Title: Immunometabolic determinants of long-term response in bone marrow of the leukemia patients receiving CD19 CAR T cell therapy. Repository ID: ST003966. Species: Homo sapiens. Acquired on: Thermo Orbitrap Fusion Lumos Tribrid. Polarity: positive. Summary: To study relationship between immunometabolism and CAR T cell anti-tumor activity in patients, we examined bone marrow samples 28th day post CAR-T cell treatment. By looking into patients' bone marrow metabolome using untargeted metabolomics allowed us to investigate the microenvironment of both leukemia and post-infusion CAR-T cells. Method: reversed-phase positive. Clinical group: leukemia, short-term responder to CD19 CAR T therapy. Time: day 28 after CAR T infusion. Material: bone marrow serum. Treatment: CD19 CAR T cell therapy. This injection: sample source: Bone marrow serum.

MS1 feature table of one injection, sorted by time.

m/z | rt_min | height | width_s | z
112.018 | 9.17 | 4.2e6 | 8 | -
646.474 | 9.17 | 3.6e6 | 8 | 1
595.422 | 9.17 | 9.0e5 | 5 | 2
140.986 | 9.18 | 2.2e6 | 21 | -
285.095 | 9.18 | 1.8e6 | 3 | 1
378.212 | 9.19 | 2.2e6 | 4 | -
520.081 | 9.19 | 1.9e6 | 2 | -
406.244 | 9.19 | 9.4e5 | 3 | -
602.448 | 9.20 | 4.6e6 | 7 | 1
493.354 | 9.20 | 2.6e6 | 6 | 2
515.366 | 9.21 | 1.8e6 | 8 | 2
540.366 | 9.22 | 4.6e6 | 3 | 1
654.453 | 9.22 | 1.2e6 | 8 | -
676.465 | 9.22 | 1.1e6 | 7 | 2
558.421 | 9.25 | 5.0e6 | 8 | 1
119.085 | 9.25 | 4.6e6 | 3 | -
471.340 | 9.25 | 2.5e6 | 7 | 2
632.439 | 9.25 | 2.1e6 | 8 | 2
250.119 | 9.25 | 2.1e6 | 3 | -
453.168 | 9.25 | 1.8e6 | 3 | 1
281.138 | 9.25 | 1.4e6 | 3 | -
135.080 | 9.25 | 1.4e6 | 3 | -
880.620 | 9.25 | 1.1e6 | 8 | 1
836.594 | 9.25 | 2.1e6 | 8 | 1
178.287 | 9.25 | 1.6e6 | 3 | -
654.955 | 9.25 | 1.2e6 | 7 | -
712.495 | 9.25 | 8.6e5 | 6 | 2
449.327 | 9.26 | 2.3e6 | 8 | 2
427.816 | 9.26 | 8.0e5 | 10 | -
418.801 | 9.26 | 7.9e5 | 8 | 2
140.986 | 9.27 | 2.6e6 | 6 | -
466.293 | 9.27 | 1.1e6 | 3 | -
440.814 | 9.27 | 8.6e5 | 8 | -
514.395 | 9.28 | 4.4e6 | 7 | 1
610.427 | 9.28 | 2.7e6 | 7 | 2
588.916 | 9.28 | 1.9e6 | 8 | 2
313.238 | 9.28 | 8.0e5 | 5 | -
792.568 | 9.29 | 4.4e6 | 8 | 1
427.314 | 9.29 | 1.8e6 | 8 | 1
209.190 | 9.30 | 7.8e5 | 5 | -
